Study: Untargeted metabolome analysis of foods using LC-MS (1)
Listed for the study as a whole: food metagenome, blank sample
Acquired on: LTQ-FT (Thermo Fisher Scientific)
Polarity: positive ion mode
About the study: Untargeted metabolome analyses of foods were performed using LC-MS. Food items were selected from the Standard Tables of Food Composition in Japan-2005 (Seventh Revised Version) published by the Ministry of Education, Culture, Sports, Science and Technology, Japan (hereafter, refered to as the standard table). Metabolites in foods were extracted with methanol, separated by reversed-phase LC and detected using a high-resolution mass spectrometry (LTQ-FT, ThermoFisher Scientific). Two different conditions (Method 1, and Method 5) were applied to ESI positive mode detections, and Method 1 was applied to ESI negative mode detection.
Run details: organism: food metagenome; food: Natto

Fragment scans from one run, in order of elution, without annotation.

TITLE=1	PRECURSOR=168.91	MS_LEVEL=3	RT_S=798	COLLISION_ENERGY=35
141.023 100
69.939 7
$$$$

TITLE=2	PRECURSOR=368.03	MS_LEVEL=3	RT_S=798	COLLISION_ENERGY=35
359.959 13
358.852 100
345.192 8
318.869 9
318.243 30
312.007 7
309.223 39
274.325 10
209.041 14
206.271 7
$$$$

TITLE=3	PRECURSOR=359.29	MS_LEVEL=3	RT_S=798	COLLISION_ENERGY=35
342.098 17
341.179 100
315.071 21
297.138 21
288.029 40
280.180 20
260.218 19
240.060 25
189.056 14
159.074 28
$$$$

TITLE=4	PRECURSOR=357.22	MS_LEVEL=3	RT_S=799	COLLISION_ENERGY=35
340.285 62
339.241 100
329.174 8
327.233 19
244.140 40
226.966 12
202.982 18
202.068 10
199.201 8
146.937 26
$$$$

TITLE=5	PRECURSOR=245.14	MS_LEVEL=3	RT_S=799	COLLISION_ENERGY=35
228.243 9
227.429 53
202.221 4
199.084 8
158.081 14
157.154 8
129.900 100
116.180 14
112.072 8
$$$$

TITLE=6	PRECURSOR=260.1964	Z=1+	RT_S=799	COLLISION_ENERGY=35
251.209 5
243.101 100
242.218 34
225.243 4
197.107 3
146.950 35
130.034 4
128.990 67
83.967 9
$$$$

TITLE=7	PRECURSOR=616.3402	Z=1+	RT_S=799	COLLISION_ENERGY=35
599.417 90
598.497 49
572.567 20
554.484 100
537.417 13
515.370 38
497.417 15
460.356 10
239.098 11
211.111 14
$$$$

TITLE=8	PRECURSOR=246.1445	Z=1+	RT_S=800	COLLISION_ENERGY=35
229.076 100
228.141 22
217.875 4
211.096 3
133.029 65
$$$$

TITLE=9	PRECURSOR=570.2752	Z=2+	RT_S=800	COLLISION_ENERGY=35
881.596 7
656.519 11
612.390 6
594.277 33
552.416 9
529.395 6
528.391 81
441.380 100
432.841 5
354.285 16
$$$$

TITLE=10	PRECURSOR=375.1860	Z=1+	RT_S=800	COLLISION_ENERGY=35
358.219 19
357.242 38
356.350 17
260.227 11
246.222 8
243.115 60
242.045 25
228.135 100
215.132 7
211.099 21
$$$$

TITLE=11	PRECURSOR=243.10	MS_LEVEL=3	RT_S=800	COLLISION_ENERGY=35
226.095 100
225.152 28
215.227 33
140.826 4
132.129 6
129.968 3
85.977 15
84.011 93
$$$$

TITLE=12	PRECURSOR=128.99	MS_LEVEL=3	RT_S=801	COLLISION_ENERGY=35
111.086 4
100.812 8
84.003 100
$$$$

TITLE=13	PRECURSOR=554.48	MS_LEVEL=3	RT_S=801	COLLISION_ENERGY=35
537.446 100
536.444 14
497.482 70
495.390 10
398.353 12
299.231 5
256.294 5
239.211 21
228.236 7
211.092 23
$$$$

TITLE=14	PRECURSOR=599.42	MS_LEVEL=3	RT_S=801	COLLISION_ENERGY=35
582.399 16
581.435 73
580.795 33
554.647 13
537.488 100
536.353 13
498.537 26
497.436 29
239.169 54
211.088 63
$$$$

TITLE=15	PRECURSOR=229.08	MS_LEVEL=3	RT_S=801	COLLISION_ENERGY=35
211.094 48
201.160 17
183.091 100
118.017 5
85.896 52
$$$$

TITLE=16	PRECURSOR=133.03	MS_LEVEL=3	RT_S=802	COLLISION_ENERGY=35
115.989 11
114.629 9
88.003 4
86.904 100
$$$$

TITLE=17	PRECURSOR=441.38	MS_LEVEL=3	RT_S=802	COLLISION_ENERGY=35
432.841 100
424.401 12
406.335 6
392.880 13
384.021 14
354.261 63
337.071 10
326.061 8
319.885 8
226.183 31
$$$$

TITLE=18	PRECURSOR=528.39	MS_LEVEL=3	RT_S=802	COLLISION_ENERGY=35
511.426 100
510.292 76
493.436 63
468.585 24
397.527 11
396.256 24
393.191 15
354.148 28
268.259 15
226.035 23
$$$$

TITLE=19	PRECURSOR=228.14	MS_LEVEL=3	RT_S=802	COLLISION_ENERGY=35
211.026 100
199.897 21
183.252 4
86.033 8
72.034 27
$$$$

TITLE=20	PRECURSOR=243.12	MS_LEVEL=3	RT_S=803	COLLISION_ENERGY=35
226.049 21
215.079 100
185.749 3
$$$$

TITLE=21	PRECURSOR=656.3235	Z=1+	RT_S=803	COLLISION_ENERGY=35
639.419 6
638.316 28
557.349 100
551.354 68
549.173 6
460.341 61
452.356 5
442.256 5
422.359 12
355.261 8
$$$$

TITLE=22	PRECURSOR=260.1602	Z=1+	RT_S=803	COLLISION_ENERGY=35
243.106 100
242.090 26
225.998 4
225.075 10
185.093 7
171.007 8
146.979 85
129.977 9
129.001 22
83.959 3
$$$$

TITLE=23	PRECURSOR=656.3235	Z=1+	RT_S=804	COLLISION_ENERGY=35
639.380 24
638.402 28
558.362 39
557.370 100
552.380 26
551.334 71
460.268 70
422.269 17
414.273 15
244.171 14
$$$$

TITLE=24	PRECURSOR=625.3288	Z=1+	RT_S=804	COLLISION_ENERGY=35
608.369 6
607.335 100
589.402 5
470.348 6
397.230 7
267.184 5
$$$$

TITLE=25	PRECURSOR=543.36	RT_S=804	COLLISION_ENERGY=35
526.321 17
525.432 100
481.534 9
438.445 10
345.256 17
341.253 50
331.286 70
313.196 38
244.180 57
226.102 19
$$$$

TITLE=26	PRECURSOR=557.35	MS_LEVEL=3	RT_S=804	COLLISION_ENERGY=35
539.416 68
470.348 33
460.244 100
452.252 83
424.375 16
355.334 23
345.151 33
327.763 16
323.225 24
226.060 12
$$$$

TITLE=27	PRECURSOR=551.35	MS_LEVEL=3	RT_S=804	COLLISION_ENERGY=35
534.302 8
533.282 11
523.349 100
454.355 11
452.266 85
406.224 8
389.300 13
357.332 8
355.310 8
323.235 13
$$$$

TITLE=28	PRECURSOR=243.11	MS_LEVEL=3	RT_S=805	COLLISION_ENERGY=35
226.048 100
215.109 36
85.934 36
83.951 12
$$$$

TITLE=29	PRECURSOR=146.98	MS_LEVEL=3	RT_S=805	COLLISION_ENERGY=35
129.928 100
$$$$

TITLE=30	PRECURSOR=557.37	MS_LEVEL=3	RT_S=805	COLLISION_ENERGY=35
540.480 14
539.292 64
470.369 21
460.241 85
453.322 12
452.339 100
355.172 17
345.207 47
328.156 23
323.270 19
$$$$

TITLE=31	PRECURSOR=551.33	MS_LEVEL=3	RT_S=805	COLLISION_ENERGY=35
534.293 22
533.261 14
523.424 100
452.377 76
434.296 6
406.331 9
389.253 5
357.285 5
355.217 12
323.254 18
$$$$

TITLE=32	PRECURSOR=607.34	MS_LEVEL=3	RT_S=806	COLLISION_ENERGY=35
590.340 50
589.284 100
562.387 12
561.384 34
397.340 30
324.067 17
267.214 27
266.181 17
249.158 19
248.150 14
$$$$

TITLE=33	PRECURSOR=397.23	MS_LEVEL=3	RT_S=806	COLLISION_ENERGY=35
380.582 10
379.203 37
361.937 3
361.291 9
242.159 27
225.156 8
156.108 100
$$$$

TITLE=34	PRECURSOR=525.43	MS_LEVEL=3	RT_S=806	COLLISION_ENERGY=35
507.384 90
481.477 89
454.330 48
438.443 59
379.187 41
341.426 28
313.244 82
295.221 47
244.251 100
226.171 38
$$$$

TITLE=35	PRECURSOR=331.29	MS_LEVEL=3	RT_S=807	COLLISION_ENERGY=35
313.247 81
301.195 34
295.376 39
244.244 28
226.216 26
185.055 33
157.242 8
147.043 100
130.081 47
128.841 30
$$$$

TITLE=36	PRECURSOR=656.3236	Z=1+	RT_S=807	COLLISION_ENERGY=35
639.335 7
638.395 23
557.348 100
551.358 67
460.266 58
452.412 6
442.310 5
422.359 14
355.187 8
226.011 6
$$$$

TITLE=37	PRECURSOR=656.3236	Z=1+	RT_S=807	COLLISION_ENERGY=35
639.389 20
638.341 28
558.419 37
557.336 100
552.341 24
551.366 78
461.302 16
460.281 78
422.311 16
414.273 12
$$$$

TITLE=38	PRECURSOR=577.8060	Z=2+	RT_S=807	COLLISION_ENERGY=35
1008.528 12
943.522 10
942.541 45
815.443 21
814.432 100
796.466 4
568.720 4
471.856 9
341.286 4
212.942 4
$$$$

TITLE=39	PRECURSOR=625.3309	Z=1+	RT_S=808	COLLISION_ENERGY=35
608.439 5
607.391 100
589.356 6
470.302 6
397.254 6
284.135 4
267.105 4
$$$$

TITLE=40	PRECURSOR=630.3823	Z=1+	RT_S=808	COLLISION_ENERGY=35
613.448 14
612.400 100
611.426 22
600.450 15
444.308 32
426.303 19
362.181 9
331.255 39
244.228 46
226.203 19
$$$$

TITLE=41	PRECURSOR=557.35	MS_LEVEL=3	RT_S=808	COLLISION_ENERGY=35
539.287 66
470.313 40
460.301 100
452.287 100
424.457 21
355.134 18
345.184 39
328.304 22
323.244 26
305.199 13
$$$$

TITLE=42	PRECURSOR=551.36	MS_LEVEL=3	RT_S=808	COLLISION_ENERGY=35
534.322 12
533.097 9
523.340 99
452.305 100
434.385 9
406.297 11
389.245 8
357.237 10
339.241 8
323.220 19
$$$$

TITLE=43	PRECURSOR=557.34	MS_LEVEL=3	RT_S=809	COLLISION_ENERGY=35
539.321 67
470.338 26
460.259 92
452.309 100
424.255 11
345.181 43
328.142 22
323.273 16
305.287 12
226.153 14
$$$$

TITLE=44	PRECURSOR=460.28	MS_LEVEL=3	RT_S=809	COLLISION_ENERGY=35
443.236 46
442.226 60
373.219 8
363.181 7
355.243 100
345.466 7
337.487 4
326.992 4
226.121 94
198.137 8
$$$$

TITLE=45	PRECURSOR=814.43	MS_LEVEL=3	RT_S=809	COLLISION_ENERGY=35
797.585 41
796.453 37
769.690 9
717.590 41
686.266 12
668.361 35
540.312 27
522.370 8
411.220 100
314.363 7
$$$$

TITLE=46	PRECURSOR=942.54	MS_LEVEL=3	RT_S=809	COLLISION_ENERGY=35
925.566 58
924.528 42
814.486 100
796.531 14
717.399 47
668.306 21
620.338 15
539.459 57
521.393 10
411.325 13
$$$$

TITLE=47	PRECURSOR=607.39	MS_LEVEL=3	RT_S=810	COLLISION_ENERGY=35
590.459 79
589.442 100
562.382 32
561.323 44
545.376 12
397.292 29
284.044 21
267.190 45
266.204 25
249.121 16
$$$$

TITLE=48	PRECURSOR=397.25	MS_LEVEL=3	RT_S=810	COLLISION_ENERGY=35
380.386 19
379.307 100
335.267 4
265.416 6
260.303 5
242.089 24
155.958 67
$$$$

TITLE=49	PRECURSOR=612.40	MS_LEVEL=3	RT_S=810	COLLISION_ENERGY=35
595.493 100
594.433 58
577.540 28
568.268 41
480.512 25
466.114 30
426.522 87
425.785 25
408.346 48
296.151 27
$$$$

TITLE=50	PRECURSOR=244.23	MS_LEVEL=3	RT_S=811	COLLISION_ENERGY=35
227.206 9
226.146 100
181.185 16
147.065 13
129.064 14
$$$$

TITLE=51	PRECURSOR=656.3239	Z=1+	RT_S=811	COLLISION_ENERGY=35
639.402 7
638.387 25
557.364 100
551.310 63
460.249 57
452.228 5
442.205 6
422.250 14
355.235 8
226.149 6
$$$$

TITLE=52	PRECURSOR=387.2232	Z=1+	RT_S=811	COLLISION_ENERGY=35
377.802 13
370.370 34
369.144 24
351.419 5
274.192 24
256.145 16
228.148 6
217.129 100
211.193 6
199.115 5
$$$$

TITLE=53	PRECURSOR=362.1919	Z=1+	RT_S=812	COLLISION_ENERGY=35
344.208 100
343.389 14
326.313 3
243.003 81
215.106 5
$$$$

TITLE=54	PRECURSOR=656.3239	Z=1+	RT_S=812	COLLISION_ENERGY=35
639.367 26
638.387 32
558.358 48
557.320 100
552.379 34
551.329 79
461.366 20
460.279 77
422.290 16
414.340 16
$$$$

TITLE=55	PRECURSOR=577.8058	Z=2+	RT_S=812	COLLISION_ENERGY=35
1008.588 8
943.670 10
942.527 42
815.544 16
814.444 100
796.477 5
568.604 8
560.412 6
559.430 9
471.814 10
$$$$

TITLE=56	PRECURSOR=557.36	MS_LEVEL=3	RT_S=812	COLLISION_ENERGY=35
539.387 77
470.319 34
460.353 100
452.354 100
355.150 23
345.226 56
328.253 15
323.130 19
305.286 13
225.993 16
$$$$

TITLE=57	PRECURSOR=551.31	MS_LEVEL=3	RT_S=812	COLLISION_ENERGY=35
534.240 14
533.213 6
523.432 100
454.347 12
452.285 61
434.228 9
406.192 9
389.349 7
339.396 7
323.274 10
$$$$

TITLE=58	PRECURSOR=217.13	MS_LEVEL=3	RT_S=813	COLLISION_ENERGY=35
199.027 100
129.979 9
115.955 10
69.959 71
67.809 4
$$$$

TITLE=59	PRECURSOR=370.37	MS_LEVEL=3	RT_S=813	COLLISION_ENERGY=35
352.414 7
257.241 65
239.108 71
211.079 100
196.222 7
$$$$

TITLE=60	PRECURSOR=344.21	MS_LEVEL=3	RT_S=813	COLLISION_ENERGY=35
326.215 100
243.055 4
231.020 32
213.076 23
$$$$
